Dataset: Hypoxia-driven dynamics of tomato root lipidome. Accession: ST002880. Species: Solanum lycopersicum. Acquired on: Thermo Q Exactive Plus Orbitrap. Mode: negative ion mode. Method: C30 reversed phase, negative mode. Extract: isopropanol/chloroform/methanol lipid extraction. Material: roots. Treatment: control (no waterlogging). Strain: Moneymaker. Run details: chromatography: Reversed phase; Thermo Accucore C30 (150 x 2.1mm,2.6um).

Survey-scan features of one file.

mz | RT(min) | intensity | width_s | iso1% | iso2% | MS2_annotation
190.9278 | 0.06 | 5.7e6 | 7 | - | - |
134.8642 | 0.06 | 3.8e6 | 7 | - | - |
132.8667 | 0.06 | 3.5e6 | 7 | - | - |
146.9375 | 0.06 | 1.6e6 | 7 | - | - |
180.9727 | 0.06 | 1.3e6 | 8 | - | - |
225.8971 | 0.06 | 1.2e6 | 10 | - | - |
145.9301 | 0.24 | 1.1e6 | 42 | - | - |
189.9204 | 0.26 | 1.7e6 | 44 | - | - |
116.9272 | 0.28 | 7.1e6 | 15 | 0 | - |
212.9104 | 0.28 | 1.4e6 | 41 | - | - |
173.9253 | 0.58 | 1.3e6 | 44 | - | - |
149.9358 | 0.69 | 1.4e6 | 26 | - | - |
115.9194 | 0.71 | 1.5e7 | 40 | - | - |
192.9282 | 0.71 | 2.6e6 | 26 | - | - |
118.9229 | 0.71 | 1.8e6 | 41 | - | - |
194.9236 | 0.71 | 1.0e6 | 26 | 3 | 2 |
193.9260 | 0.72 | 4.1e6 | 26 | 3 | 1 |
144.9223 | 0.81 | 1.5e7 | 42 | - | - |
116.9272 | 0.81 | 9.5e6 | 30 | - | - |
116.9196 | 0.81 | 2.1e6 | 44 | 7 | - |
145.9225 | 0.81 | 1.7e6 | 42 | - | - |
117.9273 | 0.81 | 1.1e6 | 44 | - | - |
113.9249 | 0.81 | 9.6e5 | 10 | - | - |
134.8935 | 0.82 | 6.0e6 | 4 | - | - |
132.9222 | 0.82 | 5.4e6 | 45 | - | - |
136.8905 | 0.82 | 1.8e6 | 4 | - | - |
163.8964 | 0.82 | 1.4e6 | 5 | - | - |
112.9843 | 0.87 | 4.8e7 | 12 | 2 | 1 |
128.9584 | 0.87 | 1.6e7 | 12 | - | - |
213.9634 | 0.87 | 1.3e7 | 11 | - | - |
102.9554 | 0.87 | 8.4e6 | 9 | - | - |
241.0120 | 0.87 | 7.6e6 | 9 | 8 | 32 |
251.0409 | 0.87 | 5.4e6 | 14 | - | - |
118.9295 | 0.87 | 4.3e6 | 11 | - | - |
211.0179 | 0.87 | 3.7e6 | 14 | - | - |
110.8976 | 0.87 | 3.4e6 | 8 | - | - |
104.9525 | 0.87 | 3.3e6 | 8 | - | - |
180.9723 | 0.87 | 2.9e6 | 9 | - | - |
245.9359 | 0.87 | 2.2e6 | 11 | - | - |
277.9082 | 0.87 | 2.0e6 | 14 | - | - |
261.9948 | 0.87 | 2.0e6 | 14 | - | - |
325.0932 | 0.87 | 1.7e6 | 9 | 16 | - |
254.9058 | 0.87 | 1.4e6 | 8 | - | - |
233.0389 | 0.87 | 1.4e6 | 9 | - | - |
120.9264 | 0.87 | 1.3e6 | 12 | - | - |
291.0813 | 0.87 | 1.3e6 | 15 | - | - |
481.1123 | 0.87 | 1.2e6 | 6 | - | - |
173.0083 | 0.87 | 1.2e6 | 14 | - | - |
170.9434 | 0.87 | 1.2e6 | 6 | - | - |
215.9593 | 0.87 | 1.2e6 | 11 | - | - |
150.8857 | 0.87 | 1.2e6 | 8 | - | - |
491.1411 | 0.87 | 1.2e6 | 14 | - | - |
248.9605 | 0.87 | 1.1e6 | 9 | - | - |
347.0599 | 0.87 | 1.0e6 | 17 | - | - |
371.0986 | 0.87 | 9.6e5 | 11 | - | - |
373.0812 | 0.87 | 9.1e5 | 8 | - | - |
139.0059 | 0.90 | 2.3e7 | 9 | 3 | 5 |
269.0436 | 0.90 | 2.1e7 | 8 | 10 | 31 |
279.0723 | 0.90 | 2.0e7 | 14 | 11 | - |
110.9744 | 0.90 | 9.2e6 | 9 | - | - |
219.0143 | 0.90 | 5.8e6 | 15 | 8 | - |
108.9006 | 0.90 | 5.2e6 | 9 | - | - |
332.0593 | 0.90 | 5.0e6 | 8 | 13 | 34 |
342.0880 | 0.90 | 3.5e6 | 14 | 14 | - | C12H16N5O5S-
233.0665 | 0.90 | 3.4e6 | 11 | - | - |
208.9854 | 0.90 | 2.4e6 | 8 | - | - |
129.0181 | 0.90 | 2.0e6 | 15 | - | - |
119.9457 | 0.90 | 1.2e6 | 6 | - | - |
238.9316 | 0.90 | 1.1e6 | 6 | - | - |
152.8827 | 0.90 | 1.1e6 | 8 | - | - |
126.9038 | 0.90 | 1.0e6 | 9 | - | - |
343.1765 | 0.90 | 9.0e5 | 12 | - | - |
347.1629 | 0.92 | 1.4e6 | 9 | 21 | 35 |
170.8324 | 0.95 | 3.4e7 | 8 | - | - |
168.8354 | 0.95 | 2.2e7 | 8 | - | - |
172.8296 | 0.95 | 2.1e7 | 8 | 8 | 37 |
176.8254 | 0.95 | 2.3e6 | 6 | - | - |
173.0811 | 0.95 | 1.7e6 | 14 | - | - |
130.9565 | 0.95 | 1.2e6 | 12 | - | - |
215.0921 | 0.95 | 9.1e5 | 11 | - | - |
137.0233 | 0.97 | 2.7e7 | 14 | 8 | - |
180.8613 | 0.97 | 1.1e7 | 6 | 7 | 39 |
136.8711 | 0.97 | 8.8e6 | 6 | 8 | 27 |
178.8643 | 0.97 | 8.7e6 | 6 | - | - |
134.8741 | 0.97 | 7.1e6 | 6 | - | - |
184.8573 | 0.97 | 2.4e6 | 6 | - | - |
179.0277 | 0.97 | 1.8e6 | 15 | - | - |
158.9775 | 0.97 | 1.5e6 | 12 | - | - |
256.8814 | 0.97 | 1.5e6 | 6 | - | - |
140.8671 | 0.97 | 1.5e6 | 6 | - | - |
268.9073 | 0.97 | 1.5e6 | 8 | - | - |
258.8784 | 0.97 | 1.2e6 | 6 | - | - |
247.0547 | 0.97 | 1.2e6 | 15 | - | - |
188.8932 | 1.00 | 8.1e6 | 8 | - | - |
444.9459 | 1.00 | 7.7e6 | 12 | 7 | - |
190.8902 | 1.00 | 7.1e6 | 8 | 9 | 41 |
269.1397 | 1.00 | 4.8e6 | 14 | 14 | - | C14H21O5-
144.9029 | 1.00 | 3.3e6 | 8 | - | - |
146.8999 | 1.00 | 3.0e6 | 8 | - | - |
305.0968 | 1.00 | 2.9e6 | 17 | 17 | - |
266.9103 | 1.00 | 2.4e6 | 8 | - | - |
187.0969 | 1.00 | 1.7e6 | 14 | - | - |
308.9264 | 1.00 | 1.6e6 | 6 | - | - |
134.0058 | 1.00 | 1.3e6 | 18 | - | - |
194.8859 | 1.00 | 1.1e6 | 6 | - | - |
187.0393 | 1.00 | 1.1e6 | 15 | - | - |
299.1501 | 1.00 | 1.0e6 | 17 | - | - |
282.8842 | 1.00 | 1.0e6 | 8 | - | - |
270.9061 | 1.00 | 9.4e5 | 8 | - | - |
357.1922 | 1.00 | 9.1e5 | 12 | - | - |
198.9221 | 1.02 | 3.7e7 | 9 | 2 | 57 |
154.9318 | 1.02 | 1.6e7 | 9 | 2 | 60 |
202.9178 | 1.02 | 1.5e7 | 9 | - | - |
316.9582 | 1.02 | 1.2e7 | 8 | - | - |
318.9550 | 1.02 | 7.2e6 | 8 | - | - |
121.0282 | 1.02 | 7.1e6 | 9 | 8 | - |
158.9276 | 1.02 | 6.4e6 | 9 | - | - |
270.9528 | 1.02 | 6.2e6 | 8 | - | - |
110.9416 | 1.02 | 4.3e6 | 9 | - | - |
320.9538 | 1.02 | 4.2e6 | 8 | - | - |
272.9497 | 1.02 | 3.6e6 | 8 | - | - |
112.9385 | 1.02 | 2.6e6 | 9 | - | - |
274.9486 | 1.02 | 2.3e6 | 6 | - | - |
365.1094 | 1.02 | 1.8e6 | 6 | - | - |
114.9374 | 1.02 | 1.8e6 | 9 | - | - |
242.1762 | 1.02 | 1.6e6 | 6 | - | - |
384.9459 | 1.02 | 1.5e6 | 6 | - | - |
115.0195 | 1.02 | 1.3e6 | 8 | - | - |
151.0390 | 1.02 | 1.1e6 | 12 | - | - |
309.8751 | 1.02 | 1.1e6 | 8 | - | - |
205.0436 | 1.02 | 9.6e5 | 12 | - | - |
117.0544 | 1.02 | 9.4e5 | 12 | - | - |
400.9198 | 1.02 | 9.0e5 | 6 | - | - |
163.0325 | 1.05 | 2.1e7 | 11 | 8 | 5 |
250.0478 | 1.05 | 1.0e7 | 8 | 11 | 11 |
333.1281 | 1.05 | 9.0e6 | 8 | 19 | - |
138.0185 | 1.05 | 9.0e6 | 9 | 6 | - |
201.1127 | 1.05 | 7.4e6 | 9 | 12 | - |
219.0594 | 1.05 | 6.1e6 | 9 | 12 | - |
209.0386 | 1.05 | 2.7e6 | 8 | - | - |
145.0859 | 1.05 | 2.5e6 | 9 | - | - |
329.2337 | 1.05 | 2.5e6 | 9 | 25 | - |
131.0602 | 1.05 | 2.4e6 | 9 | - | - |
443.2654 | 1.05 | 2.1e6 | 8 | 33 | - | C23H39O8-
174.9552 | 1.05 | 1.9e6 | 9 | - | - |
211.0971 | 1.05 | 1.5e6 | 9 | - | - |
343.1124 | 1.05 | 1.4e6 | 9 | - | - |
360.1754 | 1.05 | 1.3e6 | 8 | 31 | - |
205.0136 | 1.05 | 1.3e6 | 5 | - | - |
185.0813 | 1.05 | 1.2e6 | 11 | - | - |
229.1444 | 1.05 | 1.1e6 | 12 | - | - |
131.0702 | 1.05 | 1.1e6 | 11 | - | - |
327.2179 | 1.05 | 1.1e6 | 14 | - | - |
331.1136 | 1.05 | 1.1e6 | 11 | - | - |
325.0588 | 1.05 | 1.1e6 | 9 | - | - |
205.0326 | 1.05 | 1.0e6 | 5 | - | - |
259.0548 | 1.05 | 9.8e5 | 8 | - | - |
425.2548 | 1.05 | 9.7e5 | 9 | - | - |
289.1020 | 1.05 | 9.0e5 | 9 | - | - |
232.0436 | 1.08 | 8.8e7 | 11 | 13 | 5 |
315.1275 | 1.08 | 5.1e7 | 8 | 15 | 4 |
329.1332 | 1.08 | 4.0e7 | 9 | 20 | 4 |
150.0009 | 1.08 | 3.5e7 | 9 | 7 | 4 |
188.0281 | 1.08 | 6.0e6 | 8 | 11 | - |
263.0861 | 1.08 | 3.2e6 | 11 | 19 | - |
152.0343 | 1.08 | 2.5e6 | 8 | - | - |
262.9590 | 1.08 | 2.4e6 | 5 | - | - |
156.9800 | 1.08 | 2.0e6 | 17 | - | - |
160.9346 | 1.08 | 1.8e6 | 8 | - | - |
228.9842 | 1.08 | 1.7e6 | 11 | - | - |
162.0243 | 1.08 | 1.6e6 | 16 | 12 | - |
375.1388 | 1.08 | 1.6e6 | 9 | 20 | - |
159.1017 | 1.08 | 1.5e6 | 9 | - | - |
363.1387 | 1.08 | 1.4e6 | 9 | - | - |
431.2012 | 1.08 | 1.4e6 | 9 | 34 | - |
319.9037 | 1.08 | 1.4e6 | 9 | - | - |
169.0861 | 1.08 | 1.1e6 | 9 | - | - |
321.9005 | 1.08 | 1.1e6 | 8 | - | - |
171.9461 | 1.08 | 1.1e6 | 6 | - | - |
165.9080 | 1.08 | 9.6e5 | 9 | - | - |
357.1283 | 1.08 | 9.3e5 | 11 | 34 | - |
165.9850 | 1.08 | 9.1e5 | 11 | - | - |
233.0752 | 1.08 | 9.1e5 | 8 | - | - |
165.9781 | 1.10 | 2.0e8 | 8 | 8 | 10 |
158.9745 | 1.10 | 4.1e7 | 16 | 4 | 3 |
115.9194 | 1.10 | 2.5e7 | 8 | - | - |
159.9747 | 1.10 | 4.9e6 | 11 | 7 | - |
221.0816 | 1.10 | 4.5e6 | 11 | 12 | - |
496.1198 | 1.10 | 3.3e6 | 6 | - | - |
166.9776 | 1.10 | 2.6e6 | 9 | - | - |
164.0167 | 1.10 | 1.9e6 | 8 | - | - |
489.1160 | 1.10 | 1.7e6 | 6 | 36 | - |
443.1261 | 1.10 | 1.3e6 | 6 | - | - |
375.0215 | 1.10 | 1.2e6 | 8 | - | - |
449.2106 | 1.10 | 1.2e6 | 9 | - | - |
181.9733 | 1.10 | 1.1e6 | 8 | - | - |
645.2679 | 1.10 | 9.7e5 | 6 | - | - |
377.0371 | 1.10 | 9.0e5 | 6 | - | - |
323.2230 | 1.13 | 1.9e7 | 9 | 20 | 2 | C19H31O4-
183.1019 | 1.13 | 7.4e6 | 9 | 11 | - |
